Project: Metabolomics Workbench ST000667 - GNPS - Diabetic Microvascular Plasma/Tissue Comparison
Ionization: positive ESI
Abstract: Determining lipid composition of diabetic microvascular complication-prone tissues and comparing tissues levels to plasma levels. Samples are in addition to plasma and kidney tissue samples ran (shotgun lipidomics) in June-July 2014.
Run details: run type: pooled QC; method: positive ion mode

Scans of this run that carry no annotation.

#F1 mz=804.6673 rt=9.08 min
804.6656;100
575.5038;57
689.6406;38
547.4644;36
601.5104;26
573.4778;16
689.6776;14
619.5628;9
573.4874;8
550.4819;7
689.5999;6
575.4605;5
799.9896;4
601.5384;3
548.4904;3
505.3730;3
505.3921;3
549.4801;3
267.2899;2
59.0647;2
195.0317;2
744.4435;2

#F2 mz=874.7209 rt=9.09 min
874.7193;100
689.6387;64
59.0630;28
184.0724;11
195.0351;3
871.4504;3

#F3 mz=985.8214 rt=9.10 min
927.7570;100
985.8105;67
922.6799;7
968.7863;5
926.7680;5
925.7132;4
184.0757;3
968.7626;3
900.7257;3

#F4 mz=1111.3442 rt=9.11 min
1094.2870;100
1078.2559;36
833.2340;27
923.7238;20
1052.8727;16
922.7068;13
355.0641;10
832.2341;9
1052.7910;8
356.0773;7
901.7404;7
1078.2863;6
281.0572;6
900.7299;6
372.0987;5
355.0815;5
282.0523;4
430.0981;4
1107.7377;4
1052.7533;4
927.7592;3
59.0636;3

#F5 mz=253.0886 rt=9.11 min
195.0362;100
116.9685;74
59.0633;43
253.0926;14
134.9785;6
152.9905;4
88.9376;4
114.9523;3

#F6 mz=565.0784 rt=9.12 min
371.0535;100
195.0359;25
329.0036;14
565.0759;12
310.9947;7
268.9472;4

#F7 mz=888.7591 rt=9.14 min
853.7220;100
888.7562;99
575.4995;32
597.4836;12
601.5155;12
573.4849;11
589.4771;11
617.5117;9
615.4954;8
871.7304;8
571.4682;8
591.4939;8
835.7107;6
599.4999;5
703.6595;3

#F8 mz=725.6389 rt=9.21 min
725.6320;100
59.0628;16
627.5248;9
606.5377;7
423.3423;5
605.5392;4
425.3534;4
682.4846;3
426.3502;2
424.3371;2
195.0275;2
424.3500;2
422.3298;2
427.3618;1
421.3150;1
453.4071;1
620.5506;1
605.5145;1
427.3810;1
426.4041;1

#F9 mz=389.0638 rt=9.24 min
195.0357;100
116.9686;41
371.0542;19
389.0663;8
134.9788;4

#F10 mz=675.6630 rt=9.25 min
640.6250;100
360.3511;65
675.6616;15

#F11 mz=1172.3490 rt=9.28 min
1172.3627;100
1155.3085;99
601.5218;29
575.4981;28
599.5001;19
59.0618;12
1155.2490;12
355.0694;11
1139.2717;9
680.6062;8
573.4816;8
341.0047;5
978.8046;4
593.4922;3

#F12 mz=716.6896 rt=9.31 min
716.6857;100
59.0633;39
714.3790;2
